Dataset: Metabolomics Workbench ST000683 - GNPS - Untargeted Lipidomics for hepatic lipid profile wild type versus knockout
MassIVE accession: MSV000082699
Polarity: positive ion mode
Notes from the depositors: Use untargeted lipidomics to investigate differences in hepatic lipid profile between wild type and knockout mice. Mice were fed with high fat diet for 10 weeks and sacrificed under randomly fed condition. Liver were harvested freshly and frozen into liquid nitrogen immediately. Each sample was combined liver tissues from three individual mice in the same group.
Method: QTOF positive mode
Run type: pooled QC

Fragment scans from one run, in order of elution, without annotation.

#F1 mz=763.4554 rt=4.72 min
BEGIN PEAKS
• 143.1542 ... 999
• 763.4500 ... 872
• 703.2992 ... 190
• 622.4827 ... 65
• 143.1183 ... 48
• 621.3047 ... 29
• 643.2803 ... 24
• 722.2652 ... 21
END PEAKS

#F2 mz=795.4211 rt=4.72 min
BEGIN PEAKS
• 175.1186 ... 999
• 795.4196 ... 567
• 337.2709 ... 249
• 361.2741 ... 125
• 735.2588 ... 25
• 339.2876 ... 21
END PEAKS

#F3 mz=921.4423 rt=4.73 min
BEGIN PEAKS
• 643.2906 ... 999
• 921.4369 ... 682
• 301.1402 ... 153
END PEAKS

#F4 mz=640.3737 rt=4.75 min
BEGIN PEAKS
• 623.3153 ... 999
• 567.2542 ... 268
• 511.1915 ... 252
• 510.1885 ... 147
• 566.2517 ... 76
• 455.1289 ... 61
• 622.3140 ... 52
• 454.1260 ... 49
• 336.1810 ... 39
• 337.1836 ... 32
END PEAKS

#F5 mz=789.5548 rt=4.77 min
BEGIN PEAKS
• 337.2744 ... 999
• 338.2778 ... 958
• 789.5457 ... 555
• 772.5195 ... 518
• 754.5125 ... 125
• 339.2902 ... 84
• 340.2938 ... 76
• 336.2623 ... 73
• 600.5073 ... 59
• 335.2580 ... 58
END PEAKS

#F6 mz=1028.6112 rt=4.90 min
BEGIN PEAKS
• 621.3092 ... 999
• 638.3373 ... 341
• 1028.6146 ... 182
• 391.2870 ... 80
• 565.2453 ... 72
• 509.1813 ... 40
END PEAKS

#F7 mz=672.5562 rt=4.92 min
BEGIN PEAKS
• 389.2682 ... 999
• 371.2588 ... 887
• 353.2462 ... 652
• 655.5190 ... 168
• 637.5032 ... 130
• 253.1952 ... 125
• 335.2340 ... 124
• 614.1862 ... 107
• 655.4730 ... 80
• 399.2331 ... 72
END PEAKS

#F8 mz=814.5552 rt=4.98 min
BEGIN PEAKS
• 337.2736 ... 999
• 363.2900 ... 963
• 814.5524 ... 811
• 797.5303 ... 480
• 339.2876 ... 108
• 361.2726 ... 104
• 779.5336 ... 64
• 625.5120 ... 48
• 779.5050 ... 35
• 389.3032 ... 24
END PEAKS

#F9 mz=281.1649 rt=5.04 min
BEGIN PEAKS
• 151.0286 ... 999
• 150.0264 ... 860
• 149.0241 ... 533
• 281.1636 ... 252
• 207.0895 ... 165
• 206.0909 ... 78
• 121.0306 ... 42
• 122.0320 ... 36
• 123.0361 ... 23
END PEAKS

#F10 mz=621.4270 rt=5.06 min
BEGIN PEAKS
• 621.4262 ... 999
• 509.1870 ... 141
• 565.2471 ... 96
• 453.1279 ... 39
• 223.0520 ... 30
• 335.1805 ... 27
• 279.1166 ... 21
• 561.3511 ... 17
• 501.3206 ... 15
• 271.2071 ... 12
END PEAKS

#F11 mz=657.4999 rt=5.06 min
BEGIN PEAKS
• 657.4978 ... 999
• 469.3829 ... 173
• 616.1800 ... 162
• 581.4429 ... 76
• 599.4260 ... 66
• 59.0632 ... 50
• 640.4391 ... 35
• 599.4506 ... 20
• 557.1436 ... 19
• 301.1451 ... 18
END PEAKS

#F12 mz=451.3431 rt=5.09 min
BEGIN PEAKS
• 451.3450 ... 999
• 59.0624 ... 249
• 434.3310 ... 176
• 433.4146 ... 142
• 173.0771 ... 77
• 60.0650 ... 65
• 391.3128 ... 64
• 434.3611 ... 61
• 102.1322 ... 46
• 135.0805 ... 42
END PEAKS

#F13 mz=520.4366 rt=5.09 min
BEGIN PEAKS
• 88.1137 ... 999
• 503.3136 ... 856
• 184.0754 ... 307
• 503.2903 ... 267
• 130.1594 ... 245
• 502.3350 ... 214
• 133.0843 ... 159
• 130.0998 ... 134
• 321.0337 ... 128
• 102.1260 ... 108
END PEAKS

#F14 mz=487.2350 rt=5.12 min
BEGIN PEAKS
• 417.1566 ... 999
• 487.2389 ... 467
• 305.0360 ... 107
• 147.0205 ... 96
• 361.0960 ... 83
• 165.0286 ... 52
• 147.1170 ... 44
• 210.9929 ... 43
• 229.0016 ... 36
END PEAKS

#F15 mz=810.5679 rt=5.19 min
BEGIN PEAKS
• 625.5081 ... 999
• 624.5040 ... 164
• 623.5044 ... 115
• 752.5234 ... 105
• 669.5485 ... 61
• 617.5137 ... 53
• 599.5024 ... 40
• 184.0739 ... 38
• 339.2902 ... 26
• 792.5671 ... 23
END PEAKS

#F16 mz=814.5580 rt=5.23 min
BEGIN PEAKS
• 339.2875 ... 999
• 814.5527 ... 787
• 361.2735 ... 609
• 797.5291 ... 410
• 337.2724 ... 35
• 625.5212 ... 33
• 779.4953 ... 33
• 779.5544 ... 31
• 796.5377 ... 30
• 761.4967 ... 25
END PEAKS

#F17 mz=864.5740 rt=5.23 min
BEGIN PEAKS
• 864.5655 ... 999
• 365.3038 ... 383
• 385.2737 ... 303
• 363.2870 ... 296
• 847.5496 ... 288
• 387.2898 ... 254
• 389.3044 ... 151
• 361.2727 ... 109
• 829.5464 ... 75
• 806.5712 ... 38
END PEAKS

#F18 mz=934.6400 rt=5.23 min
BEGIN PEAKS
• 934.6378 ... 999
• 749.4205 ... 199
• 693.3611 ... 117
• 731.4174 ... 90
• 527.3015 ... 83
• 637.3030 ... 72
• 805.4845 ... 64
• 471.2349 ... 49
• 581.2372 ... 36
• 415.1726 ... 34
END PEAKS

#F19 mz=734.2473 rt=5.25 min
BEGIN PEAKS
• 616.1747 ... 999
• 674.2300 ... 191
• 734.2485 ... 80
• 638.1616 ... 41
END PEAKS

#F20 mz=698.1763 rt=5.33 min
BEGIN PEAKS
• 638.1556 ... 999
• 698.1819 ... 505
• 521.1409 ... 119
• 594.1763 ... 89
• 656.1666 ... 75
• 498.1417 ... 41
• 594.1527 ... 38
• 639.4556 ... 31
• 681.3882 ... 28
• 420.2369 ... 23
END PEAKS

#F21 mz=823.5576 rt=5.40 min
BEGIN PEAKS
• 823.5589 ... 999
• 623.5023 ... 759
• 806.5334 ... 381
• 184.0727 ... 50
• 339.2899 ... 39
• 736.4318 ... 39
• 86.0613 ... 26
• 805.5409 ... 24
• 638.5189 ... 23
• 387.2945 ... 23
END PEAKS

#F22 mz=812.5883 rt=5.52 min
BEGIN PEAKS
• 754.5380 ... 999
• 812.5845 ... 768
• 601.5211 ... 193
• 184.0733 ... 134
• 627.5228 ... 117
• 339.2896 ... 110
• 337.2737 ... 91
• 619.5253 ... 84
• 626.5206 ... 73
• 625.5181 ... 21
END PEAKS

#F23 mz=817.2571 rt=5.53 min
BEGIN PEAKS
• 817.2610 ... 999
• 184.0742 ... 682
• 800.5324 ... 488
• 219.1747 ... 443
• 758.4213 ... 290
• 641.5035 ... 282
• 759.5593 ... 265
• 339.2861 ... 189
• 363.2890 ... 166
• 179.1085 ... 152
END PEAKS

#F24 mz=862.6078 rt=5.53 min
BEGIN PEAKS
• 804.5526 ... 999
• 862.6053 ... 244
• 184.0732 ... 105
END PEAKS

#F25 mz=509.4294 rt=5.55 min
BEGIN PEAKS
• 509.4300 ... 999
• 59.0628 ... 257
• 451.3762 ... 199
• 409.3331 ... 55
• 391.3212 ... 35
• 177.0897 ... 24
• 151.0746 ... 22
• 165.0900 ... 18
• 275.2010 ... 18
• 119.0243 ... 15
END PEAKS

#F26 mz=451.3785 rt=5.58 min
BEGIN PEAKS
• 451.3793 ... 999
• 409.3288 ... 356
• 165.0886 ... 135
• 391.3213 ... 132
• 177.0910 ... 107
• 265.1816 ... 106
• 293.2104 ... 88
• 321.2419 ... 69
• 373.3076 ... 63
• 307.2292 ... 62
END PEAKS

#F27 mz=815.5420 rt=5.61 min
BEGIN PEAKS
• 815.5404 ... 999
• 804.5554 ... 543
• 757.5493 ... 163
• 184.0722 ... 140
• 599.5034 ... 117
• 805.5447 ... 114
• 626.5165 ... 95
• 643.4618 ... 88
• 755.5049 ... 70
• 798.5293 ... 53
END PEAKS

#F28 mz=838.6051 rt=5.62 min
BEGIN PEAKS
• 780.5541 ... 999
• 838.6036 ... 377
• 184.0732 ... 117
END PEAKS

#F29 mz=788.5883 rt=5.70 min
BEGIN PEAKS
• 730.5374 ... 999
• 647.4948 ... 348
• 780.5541 ... 274
• 184.0726 ... 207
• 679.5107 ... 30
END PEAKS

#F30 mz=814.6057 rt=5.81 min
BEGIN PEAKS
• 756.5550 ... 999
• 673.5096 ... 189
• 184.0736 ... 120
• 781.5616 ... 23
• 780.5529 ... 23
• 672.5092 ... 20
END PEAKS

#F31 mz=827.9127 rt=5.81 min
BEGIN PEAKS
• 184.0730 ... 999
• 645.4821 ... 574
• 768.4703 ... 525
• 809.5806 ... 519
• 644.4835 ... 494
• 769.4724 ... 438
• 807.5746 ... 337
• 806.5683 ... 268
• 802.5454 ... 158
• 769.5367 ... 157
END PEAKS

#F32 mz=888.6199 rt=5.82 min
BEGIN PEAKS
• 830.5698 ... 999
• 888.6232 ... 221
• 628.5370 ... 119
• 184.0733 ... 97
END PEAKS

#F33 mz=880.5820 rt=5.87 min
BEGIN PEAKS
• 603.5334 ... 999
• 880.5824 ... 860
• 863.5615 ... 159
• 184.0731 ... 85
• 780.5538 ... 81
• 806.5746 ... 21
END PEAKS

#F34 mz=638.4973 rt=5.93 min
BEGIN PEAKS
• 621.3140 ... 999
• 365.2349 ... 468
• 621.4680 ... 467
• 509.1810 ... 269
• 565.2617 ... 149
• 450.1433 ... 65
• 453.1170 ... 57
• 291.2025 ... 54
• 449.1427 ... 53
• 335.1747 ... 52
END PEAKS

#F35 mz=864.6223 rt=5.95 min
BEGIN PEAKS
• 806.5682 ... 999
• 864.6211 ... 174
• 184.0733 ... 107
END PEAKS

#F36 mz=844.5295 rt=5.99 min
BEGIN PEAKS
• 844.5358 ... 999
• 757.5569 ... 149
• 785.4468 ... 103
• 786.5852 ... 99
• 184.0733 ... 39
• 744.5496 ... 36
• 218.0208 ... 32
• 756.5610 ... 24
• 627.5328 ... 16
• 785.5632 ... 15
END PEAKS

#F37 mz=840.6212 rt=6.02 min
BEGIN PEAKS
• 782.5695 ... 999
• 840.6193 ... 206
• 184.0736 ... 111
END PEAKS

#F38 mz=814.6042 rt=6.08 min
BEGIN PEAKS
• 806.5704 ... 999
• 673.5164 ... 527
• 629.5421 ... 256
• 184.0727 ... 103
• 628.5376 ... 59
• 627.5320 ... 34
• 756.5558 ... 31
END PEAKS

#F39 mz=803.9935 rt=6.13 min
BEGIN PEAKS
• 184.0751 ... 999
• 784.5759 ... 331
• 603.5414 ... 169
• 782.5884 ... 160
• 783.6037 ... 128
• 782.6018 ... 107
• 621.4827 ... 95
• 783.5745 ... 85
• 782.5441 ... 85
• 732.5963 ... 62
END PEAKS

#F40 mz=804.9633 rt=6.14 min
BEGIN PEAKS
• 184.0735 ... 999
• 621.4852 ... 124
• 782.5739 ... 124
• 604.5364 ... 86
• 784.5833 ... 71
• 746.4705 ... 62
• 784.5488 ... 54
• 125.0005 ... 51
• 783.5676 ... 40
• 185.0794 ... 37
END PEAKS

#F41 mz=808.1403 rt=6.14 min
BEGIN PEAKS
• 184.0731 ... 999
• 185.0759 ... 380
• 186.0777 ... 140
• 125.0000 ... 74
• 805.9963 ... 67
• 86.0982 ... 30
END PEAKS

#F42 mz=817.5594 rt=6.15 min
BEGIN PEAKS
• 806.5660 ... 999
• 817.5714 ... 394
• 184.0722 ... 178
• 807.5709 ... 158
• 769.4777 ... 153
• 645.4854 ... 125
• 808.5667 ... 38
• 759.5772 ... 33
• 809.5871 ... 29
• 676.5283 ... 28
END PEAKS

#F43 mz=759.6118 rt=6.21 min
BEGIN PEAKS
• 184.0728 ... 999
• 185.0756 ... 404
• 757.1508 ... 98
• 124.9999 ... 73
• 497.3396 ... 28
• 86.0975 ... 28
END PEAKS

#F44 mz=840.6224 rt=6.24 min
BEGIN PEAKS
• 782.5657 ... 999
• 840.6218 ... 230
• 184.0723 ... 102
END PEAKS

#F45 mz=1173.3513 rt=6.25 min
BEGIN PEAKS
• 782.5714 ... 999
• 758.5676 ... 176
• 783.5642 ... 155
• 806.5643 ... 143
• 805.5602 ... 117
• 804.5451 ... 94
• 780.5444 ... 84
• 783.5917 ... 84
• 184.0751 ... 74
• 759.5781 ... 68
END PEAKS

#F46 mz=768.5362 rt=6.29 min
BEGIN PEAKS
• 768.5368 ... 999
• 627.5160 ... 662
• 625.5060 ... 265
• 626.5129 ... 142
• 579.5330 ... 116
• 599.5027 ... 99
• 624.5040 ... 32
• 759.5698 ... 30
• 760.5778 ... 25
• 184.0723 ... 19
END PEAKS

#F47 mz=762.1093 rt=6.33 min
BEGIN PEAKS
• 184.0727 ... 999
• 185.0764 ... 425
• 186.0771 ... 411
• 621.4855 ... 130
• 187.0807 ... 86
• 719.4658 ... 44
• 124.9998 ... 37
• 758.5591 ... 36
END PEAKS

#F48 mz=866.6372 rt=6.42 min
BEGIN PEAKS
• 808.5848 ... 999
• 866.6383 ... 212
• 184.0728 ... 109
• 783.5696 ... 45
END PEAKS

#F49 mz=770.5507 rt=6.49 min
BEGIN PEAKS
• 770.5560 ... 999
• 629.5315 ... 540
• 627.5258 ... 213
• 601.5170 ... 182
• 628.5292 ... 121
• 341.2974 ... 27
• 340.2945 ... 25
• 626.5222 ... 25
• 184.0735 ... 22
• 342.3008 ... 17
END PEAKS

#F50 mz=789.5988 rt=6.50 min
BEGIN PEAKS
• 789.5964 ... 999
• 649.5192 ... 280
• 648.5049 ... 119
• 746.4846 ... 60
• 184.0735 ... 54
• 186.0789 ... 35
• 185.0768 ... 25
• 187.0815 ... 11
• 647.4963 ... 10
• 164.0095 ... 10
END PEAKS

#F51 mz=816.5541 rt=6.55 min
BEGIN PEAKS
• 816.5594 ... 999
• 675.5338 ... 923
• 758.5677 ... 115
• 184.0732 ... 55
END PEAKS

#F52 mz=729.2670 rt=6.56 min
BEGIN PEAKS
• 588.5021 ... 999
• 184.0696 ... 665
• 386.2731 ... 433
• 712.5120 ... 403
• 384.2470 ... 271
• 588.5264 ... 229
• 264.2667 ... 215
• 384.2749 ... 185
• 383.2671 ... 185
• 385.2910 ... 148
END PEAKS

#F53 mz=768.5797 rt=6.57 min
BEGIN PEAKS
• 627.5237 ... 999
• 626.5208 ... 153
• 625.5179 ... 100
• 184.0726 ... 74
• 340.2917 ... 54
• 339.2893 ... 38
• 341.2952 ... 31
END PEAKS

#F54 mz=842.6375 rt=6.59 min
BEGIN PEAKS
• 784.5828 ... 999
• 842.6343 ... 227
• 184.0725 ... 120
• 657.5702 ... 30
END PEAKS

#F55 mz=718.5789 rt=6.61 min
BEGIN PEAKS
• 718.5742 ... 999
• 577.5070 ... 228
• 184.0730 ... 225
• 603.5325 ... 60
• 576.5039 ... 29
• 575.4985 ... 21
• 185.0789 ... 6
END PEAKS

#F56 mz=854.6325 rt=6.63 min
BEGIN PEAKS
• 796.5827 ... 999
• 184.0734 ... 139
• 626.5240 ... 83
• 767.5463 ... 64
END PEAKS

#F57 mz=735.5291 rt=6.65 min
BEGIN PEAKS
• 184.0724 ... 999
• 185.0751 ... 464
• 733.2297 ... 126
• 124.9996 ... 86
• 497.3406 ... 49
• 86.0976 ... 33
• 496.3387 ... 28
• 479.3329 ... 26
• 552.5022 ... 23
END PEAKS

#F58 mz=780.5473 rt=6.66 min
BEGIN PEAKS
• 780.5520 ... 999
• 639.5255 ... 294
• 625.5167 ... 293
• 184.0731 ... 68
• 339.2853 ... 22
• 597.4859 ... 19
• 638.5215 ... 17
• 734.5659 ... 17
• 637.5275 ... 16
• 760.5901 ... 13
END PEAKS

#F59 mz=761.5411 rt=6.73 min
BEGIN PEAKS
• 184.0725 ... 999
• 185.0747 ... 399
• 759.1616 ... 199
• 124.9999 ... 102
• 184.9609 ... 61
• 497.3420 ... 45
• 86.0975 ... 44
• 184.8557 ... 36
• 496.3386 ... 34
• 578.5200 ... 28
END PEAKS

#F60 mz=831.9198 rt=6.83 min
BEGIN PEAKS
• 773.5090 ... 999
• 649.5167 ... 890
• 811.6020 ... 613
• 810.5995 ... 578
• 184.0736 ... 379
• 812.6064 ... 165
• 627.5365 ... 93
• 651.5416 ... 49
• 146.9815 ... 39
• 185.0755 ... 25
END PEAKS

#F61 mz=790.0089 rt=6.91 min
BEGIN PEAKS
• 184.0734 ... 999
• 185.0765 ... 393
• 186.0776 ... 307
• 649.5192 ... 65
• 187.0814 ... 49
• 125.0004 ... 36
END PEAKS

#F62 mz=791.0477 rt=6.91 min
BEGIN PEAKS
• 184.0735 ... 999
• 651.5342 ... 587
• 186.0775 ... 574
• 650.5226 ... 546
• 185.0761 ... 443
• 187.0812 ... 145
• 606.5504 ... 92
• 649.5066 ... 77
• 748.5023 ... 61
• 649.5395 ... 59
END PEAKS

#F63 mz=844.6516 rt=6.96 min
BEGIN PEAKS
• 786.5989 ... 999
• 844.6484 ... 209
• 184.0733 ... 111
END PEAKS

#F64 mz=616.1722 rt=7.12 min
BEGIN PEAKS
• 616.1729 ... 999
• 557.1592 ... 120
• 312.2631 ... 50
• 598.5000 ... 45
• 311.2580 ... 37
• 288.2436 ... 29
• 287.2363 ... 26
• 498.1433 ... 26
• 498.1779 ... 15
• 270.2384 ... 13
END PEAKS

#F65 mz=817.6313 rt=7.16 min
BEGIN PEAKS
• 817.6324 ... 999
• 759.6351 ... 249
• 184.0717 ... 113
• 186.0763 ... 32
• 185.0731 ... 28
• 810.5981 ... 14
• 676.5549 ... 12
• 759.5479 ... 10
• 800.6679 ... 9
• 774.5153 ... 9
END PEAKS

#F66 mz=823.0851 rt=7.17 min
BEGIN PEAKS
• 184.0728 ... 999
• 812.6085 ... 244
• 185.0765 ... 139
• 813.6212 ... 60
• 810.5966 ... 57
• 654.5578 ... 54
• 775.5173 ... 36
• 764.5204 ... 31
• 640.5420 ... 28
• 811.5934 ... 27
END PEAKS

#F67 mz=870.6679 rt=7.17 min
BEGIN PEAKS
• 812.6155 ... 999
• 870.6692 ... 179
• 184.0726 ... 101
END PEAKS

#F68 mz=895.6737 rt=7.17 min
BEGIN PEAKS
• 837.6166 ... 999
• 812.6149 ... 380
• 895.6705 ... 194
• 184.0728 ... 99
• 836.6260 ... 36
• 836.5923 ... 23
END PEAKS

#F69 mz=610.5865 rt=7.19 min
BEGIN PEAKS
• 575.4942 ... 999
• 338.2773 ... 338
• 339.2813 ... 264
• 593.5057 ... 258
• 312.2614 ... 255
• 337.2731 ... 185
• 313.2650 ... 160
• 311.2582 ... 127
• 340.2944 ... 30
• 574.4907 ... 26
END PEAKS

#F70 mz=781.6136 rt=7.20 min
BEGIN PEAKS
• 781.6132 ... 999
• 722.5472 ... 199
• 598.5505 ... 119
• 641.5480 ... 82
• 640.5671 ... 67
• 184.0727 ... 24
• 391.3074 ... 17
• 390.3044 ... 16
• 639.5670 ... 14
• 392.3157 ... 10
END PEAKS

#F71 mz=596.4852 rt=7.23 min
BEGIN PEAKS
• 596.4930 ... 999
• 579.4599 ... 736
• 323.2232 ... 729
• 561.4863 ... 646
• 325.2723 ... 335
• 311.2570 ... 305
• 299.2595 ... 81
• 337.2725 ... 80
• 249.1842 ... 57
• 533.4575 ... 56
END PEAKS

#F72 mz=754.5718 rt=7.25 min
BEGIN PEAKS
• 754.5636 ... 999
• 613.5506 ... 434
• 362.2773 ... 188
• 363.2795 ... 125
• 393.2960 ... 123
• 361.2736 ... 107
• 392.2908 ... 87
• 394.2973 ... 76
• 736.5552 ... 22
• 485.2844 ... 19
END PEAKS

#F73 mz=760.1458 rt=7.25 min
BEGIN PEAKS
• 184.0734 ... 999
• 185.0763 ... 168
• 742.6251 ... 57
• 758.1938 ... 43
• 619.5549 ... 41
• 124.9999 ... 35
END PEAKS

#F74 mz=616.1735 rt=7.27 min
BEGIN PEAKS
• 616.1766 ... 999
• 598.5549 ... 138
• 557.1630 ... 114
• 264.2687 ... 53
• 580.5479 ... 23
• 498.1535 ... 15
• 498.1314 ... 13
• 252.2680 ... 12
• 282.2793 ... 11
• 262.2532 ... 10
END PEAKS

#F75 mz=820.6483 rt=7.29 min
BEGIN PEAKS
• 762.6018 ... 999
• 679.5657 ... 438
• 184.0734 ... 220
END PEAKS

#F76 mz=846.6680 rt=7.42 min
BEGIN PEAKS
• 788.6146 ... 999
• 846.6602 ... 236
• 184.0727 ... 104
• 705.5748 ... 52
END PEAKS

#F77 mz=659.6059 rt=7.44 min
BEGIN PEAKS
• 313.2728 ... 999
• 314.2762 ... 936
• 386.2769 ... 618
• 624.5051 ... 484
• 642.5147 ... 331
• 385.2737 ... 320
• 312.2412 ... 256
• 311.2372 ... 244
• 294.2301 ... 190
• 293.2266 ... 175
END PEAKS

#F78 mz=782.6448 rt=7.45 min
BEGIN PEAKS
• 184.0739 ... 999
• 764.6358 ... 600
• 641.5547 ... 431
• 602.5873 ... 300
• 264.2699 ... 113
• 584.5754 ... 80
• 262.2542 ... 59
• 723.5045 ... 45
• 620.5991 ... 34
• 780.0704 ... 32
END PEAKS

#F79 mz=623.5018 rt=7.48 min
BEGIN PEAKS
• 623.5110 ... 999
• 588.5068 ... 562
• 606.5190 ... 111
• 338.2775 ... 103
• 337.2742 ... 83
• 326.2781 ... 82
• 325.2744 ... 66
• 340.2896 ... 33
• 339.2891 ... 26
• 313.2723 ... 19
END PEAKS

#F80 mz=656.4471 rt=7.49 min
BEGIN PEAKS
• 591.3772 ... 999
• 621.4207 ... 605
• 621.4680 ... 530
• 523.4706 ... 500
• 311.2549 ... 405
• 309.0481 ... 366
• 621.5270 ... 333
• 638.6193 ... 329
• 638.5922 ... 318
• 339.2915 ... 302
END PEAKS

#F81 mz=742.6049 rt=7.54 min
BEGIN PEAKS
• 742.6041 ... 999
• 601.5117 ... 648
• 184.0747 ... 195
• 627.5326 ... 78
• 579.5233 ... 44
• 725.4991 ... 34
• 469.3525 ... 31
• 551.4998 ... 31
• 337.2748 ... 27
• 378.2766 ... 21
END PEAKS

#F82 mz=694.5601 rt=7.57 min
BEGIN PEAKS
• 579.5317 ... 999
• 575.5019 ... 227
• 421.2932 ... 68
• 397.2928 ... 57
• 102.0911 ... 43
• 407.2569 ... 28
• 551.3198 ... 23
END PEAKS

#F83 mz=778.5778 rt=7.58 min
BEGIN PEAKS
• 778.5835 ... 999
• 387.2877 ... 238
• 392.2897 ... 113
• 637.5529 ... 99
• 184.0723 ... 57
• 116.1428 ... 17
• 510.2939 ... 15
• 185.0750 ... 14
• 294.3130 ... 12
• 304.2590 ... 11
END PEAKS

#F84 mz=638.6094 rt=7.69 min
BEGIN PEAKS
• 603.5228 ... 999
• 339.2838 ... 537
• 340.2926 ... 497
• 338.2771 ... 466
• 341.2957 ... 363
• 621.5344 ... 322
• 337.2737 ... 272
• 602.5217 ... 45
• 601.5193 ... 38
• 264.2405 ... 29
END PEAKS

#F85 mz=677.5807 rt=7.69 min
BEGIN PEAKS
• 677.5826 ... 999
• 59.0634 ... 169
• 617.1849 ... 89
• 579.5328 ... 25
• 675.4315 ... 18
• 579.5544 ... 11
• 616.1701 ... 8
• 557.1566 ... 5
• 536.5522 ... 5
END PEAKS

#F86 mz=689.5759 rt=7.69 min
BEGIN PEAKS
• 689.5790 ... 999
• 672.5563 ... 364
• 654.5392 ... 133
• 340.2954 ... 101
• 341.2967 ... 92
• 388.2929 ... 86
• 389.2925 ... 63
• 339.2885 ... 52
• 342.2935 ... 44
• 390.3009 ... 41
END PEAKS

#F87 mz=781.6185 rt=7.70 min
BEGIN PEAKS
• 390.3090 ... 999
• 389.3049 ... 899
• 640.5727 ... 565
• 392.2919 ... 485
• 393.2959 ... 427
• 513.3163 ... 86
• 763.5807 ... 59
• 512.3153 ... 51
• 184.0726 ... 49
• 307.2981 ... 36
END PEAKS

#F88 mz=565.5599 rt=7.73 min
BEGIN PEAKS
• 565.5647 ... 999
• 310.3102 ... 227
• 282.2819 ... 173
• 327.3387 ... 79
• 299.3086 ... 78
• 281.2903 ... 67
• 309.3255 ... 67
• 547.5615 ... 34
• 281.3165 ... 8
• 548.3743 ... 8
END PEAKS

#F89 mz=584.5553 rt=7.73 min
BEGIN PEAKS
• 584.5574 ... 999
• 549.4877 ... 879
• 300.2897 ... 240
• 313.2736 ... 196
• 282.2776 ... 174
• 311.2593 ... 164
• 285.2457 ... 71
• 566.5422 ... 69
• 567.5106 ... 65
• 566.5682 ... 50
END PEAKS

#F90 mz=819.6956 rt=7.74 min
BEGIN PEAKS
• 819.6893 ... 999
• 184.0735 ... 190
• 761.5850 ... 50
• 760.6165 ... 29
• 636.6226 ... 12
• 790.6191 ... 8
• 790.1067 ... 8
• 612.6064 ... 7
• 604.6079 ... 7
• 630.6073 ... 6
END PEAKS

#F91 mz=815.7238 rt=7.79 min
BEGIN PEAKS
• 184.0734 ... 999
• 185.0766 ... 356
• 186.0779 ... 128
• 797.6780 ... 92
• 813.0847 ... 44
• 125.0003 ... 32
END PEAKS

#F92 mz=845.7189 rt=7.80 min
BEGIN PEAKS
• 787.6662 ... 999
• 845.7164 ... 207
• 184.0734 ... 169
• 787.5866 ... 22
END PEAKS

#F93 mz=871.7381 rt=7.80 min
BEGIN PEAKS
• 813.6818 ... 999
• 871.7297 ... 190
• 184.0733 ... 143
• 813.6043 ... 28
END PEAKS

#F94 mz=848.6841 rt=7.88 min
BEGIN PEAKS
• 790.6284 ... 999
• 184.0728 ... 354
• 789.5671 ... 71
• 491.3703 ... 29
• 813.6475 ... 28
• 515.3326 ... 24
• 575.5007 ... 23
END PEAKS

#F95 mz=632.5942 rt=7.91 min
BEGIN PEAKS
• 614.5798 ... 999
• 632.6019 ... 315
• 250.2542 ... 188
• 262.2510 ... 92
• 596.5748 ... 92
• 264.2684 ... 56
• 265.2707 ... 33
• 248.2401 ... 31
• 403.2833 ... 29
• 268.2622 ... 29
END PEAKS

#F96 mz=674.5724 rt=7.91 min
BEGIN PEAKS
• 674.5698 ... 999
• 657.5409 ... 344
• 639.5301 ... 243
• 353.3029 ... 239
• 592.4918 ... 155
• 327.2886 ... 154
• 614.1806 ... 142
• 387.2836 ... 70
• 269.2248 ... 45
• 313.2566 ... 45
END PEAKS

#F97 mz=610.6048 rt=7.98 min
BEGIN PEAKS
• 575.5013 ... 999
• 313.2726 ... 544
• 337.2727 ... 525
• 339.2880 ... 121
• 311.2602 ... 91
• 593.5131 ... 71
• 263.2365 ... 38
• 577.5202 ... 34
END PEAKS

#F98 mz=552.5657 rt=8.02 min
BEGIN PEAKS
• 552.5693 ... 999
• 534.5583 ... 338
• 268.2994 ... 286
• 284.2955 ... 76
• 264.2699 ... 72
• 286.3105 ... 52
• 296.3295 ... 32
• 535.5523 ... 14
• 535.5154 ... 12
• 496.2634 ... 12
END PEAKS

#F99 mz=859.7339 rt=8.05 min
BEGIN PEAKS
• 801.6852 ... 999
• 859.7222 ... 851
• 184.0737 ... 266
• 465.3448 ... 24
END PEAKS

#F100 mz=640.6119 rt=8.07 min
BEGIN PEAKS
• 605.5393 ... 999
• 340.2929 ... 593
• 341.2962 ... 461
• 339.2889 ... 367
• 623.5524 ... 128
• 604.5369 ... 40
• 342.3085 ... 38
• 603.5338 ... 37
• 338.2771 ... 33
• 343.3111 ... 27
END PEAKS

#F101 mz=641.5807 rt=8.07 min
BEGIN PEAKS
• 606.5435 ... 999
• 641.5791 ... 482
• 341.2960 ... 413
• 340.2924 ... 345
• 342.2983 ... 215
• 339.2876 ... 149
• 624.5518 ... 129
• 604.5363 ... 69
• 605.5381 ... 44
• 343.3111 ... 26
END PEAKS

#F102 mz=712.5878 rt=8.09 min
BEGIN PEAKS
• 712.5958 ... 999
• 577.5158 ... 526
• 367.3205 ... 230
• 439.3389 ... 201
• 551.4996 ... 114
• 421.3350 ... 89
• 695.5633 ... 87
• 395.3155 ... 72
• 677.5510 ... 52
• 385.2808 ... 44
END PEAKS

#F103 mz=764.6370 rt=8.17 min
BEGIN PEAKS
• 764.6321 ... 999
• 491.3707 ... 332
• 623.5029 ... 271
• 465.3520 ... 182
• 575.4995 ... 170
• 467.3685 ... 149
• 603.5341 ... 65
• 493.3890 ... 59
• 579.5342 ... 44
• 549.4882 ... 33
END PEAKS

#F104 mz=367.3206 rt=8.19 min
BEGIN PEAKS
• 367.3232 ... 999
• 88.1135 ... 764
• 89.1162 ... 280
• 322.3101 ... 108
• 280.0952 ... 25
• 83.0909 ... 20
• 67.0553 ... 19
• 81.0701 ... 17
• 121.0999 ... 16
• 95.0862 ... 16
END PEAKS

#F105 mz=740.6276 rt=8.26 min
BEGIN PEAKS
• 740.6235 ... 999
• 599.5032 ... 392
• 467.3713 ... 256
• 723.5909 ... 222
• 705.5782 ... 109
• 551.5043 ... 102
• 282.2772 ... 76
• 441.3340 ... 66
• 339.2912 ... 61
• 361.2712 ... 54
END PEAKS

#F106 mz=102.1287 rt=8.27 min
BEGIN PEAKS
• 102.1276 ... 999
• 60.0465 ... 557
• 60.0830 ... 288
• 58.0669 ... 42
• 74.0978 ... 24
• 57.0732 ... 17
• 84.0821 ... 17
• 61.0670 ... 12
END PEAKS

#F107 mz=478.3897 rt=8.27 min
BEGIN PEAKS
• 88.1131 ... 999
• 478.3843 ... 885
• 427.8292 ... 435
• 428.3301 ... 139
• 418.8207 ... 92
• 427.3221 ... 59
• 162.9494 ... 33
• 264.2603 ... 27
• 222.0227 ... 25
END PEAKS

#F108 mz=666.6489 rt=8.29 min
BEGIN PEAKS
• 631.5564 ... 999
• 649.5632 ... 451
• 575.5013 ... 394
• 393.3008 ... 392
• 369.2999 ... 294
• 342.3083 ... 187
• 648.6297 ... 138
• 364.2938 ... 137
• 365.2962 ... 124
• 343.3104 ... 119
END PEAKS

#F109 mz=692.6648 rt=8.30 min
BEGIN PEAKS
• 692.6630 ... 999
• 657.5707 ... 259
• 675.5823 ... 230
• 577.5165 ... 112
• 414.2702 ... 90
• 59.0631 ... 67
• 340.2938 ... 65
• 413.2668 ... 61
• 573.4891 ... 53
• 339.2896 ... 47
END PEAKS

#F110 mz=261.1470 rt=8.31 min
BEGIN PEAKS
• 98.9768 ... 999
• 159.0006 ... 440
• 99.9809 ... 311
• 201.0622 ... 282
• 160.0336 ... 252
• 140.0006 ... 213
• 141.0053 ... 173
• 142.0306 ... 158
• 141.0106 ... 157
• 244.1567 ... 124
END PEAKS

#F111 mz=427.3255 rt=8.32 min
BEGIN PEAKS
• 427.3272 ... 999
• 418.3203 ... 208
• 162.9467 ... 193
• 264.2696 ... 165
• 418.8244 ... 143
• 185.1141 ... 70
• 222.0208 ... 60
• 184.0695 ... 55
• 308.2122 ... 46
• 118.9205 ... 35
END PEAKS

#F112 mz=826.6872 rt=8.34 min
BEGIN PEAKS
• 815.6981 ... 999
• 816.7030 ... 351
• 184.0733 ... 280
• 778.6089 ... 223
• 809.6134 ... 155
• 654.6166 ... 122
• 779.6077 ... 74
• 575.5021 ... 73
• 767.6185 ... 61
• 655.6226 ... 55
END PEAKS

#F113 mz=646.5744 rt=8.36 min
BEGIN PEAKS
• 389.3044 ... 999
• 628.6028 ... 690
• 629.5452 ... 148
• 262.2538 ... 105
• 264.2675 ... 81
• 240.2674 ... 70
• 280.2600 ... 62
• 610.5936 ... 58
• 611.5846 ... 42
• 390.3695 ... 28
END PEAKS

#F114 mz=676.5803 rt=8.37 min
BEGIN PEAKS
• 616.1766 ... 999
• 617.1744 ... 146
• 355.3212 ... 106
• 659.5618 ... 52
• 557.1661 ... 48
• 641.5550 ... 28
END PEAKS

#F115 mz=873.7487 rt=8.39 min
BEGIN PEAKS
• 815.7005 ... 999
• 184.0732 ... 141
• 786.5997 ... 59
END PEAKS

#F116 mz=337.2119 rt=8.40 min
BEGIN PEAKS
• 59.0629 ... 999
• 337.2112 ... 546
• 279.0917 ... 52
• 254.1555 ... 47
• 320.2862 ... 24
END PEAKS

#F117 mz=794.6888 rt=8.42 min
BEGIN PEAKS
• 794.6810 ... 999
• 577.5175 ... 136
• 759.6482 ... 101
• 503.4070 ... 96
• 264.2681 ... 75
• 653.5446 ... 55
• 495.3797 ... 52
• 521.3851 ... 47
• 614.6212 ... 38
• 477.3915 ... 31
END PEAKS

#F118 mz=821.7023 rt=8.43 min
BEGIN PEAKS
• 821.6975 ... 999
• 762.6254 ... 110
• 638.6538 ... 44
• 763.6016 ... 41
• 184.0714 ... 35
• 522.3911 ... 35
• 604.5383 ... 26
• 786.6920 ... 26
• 480.3796 ... 25
• 786.6667 ... 20
END PEAKS
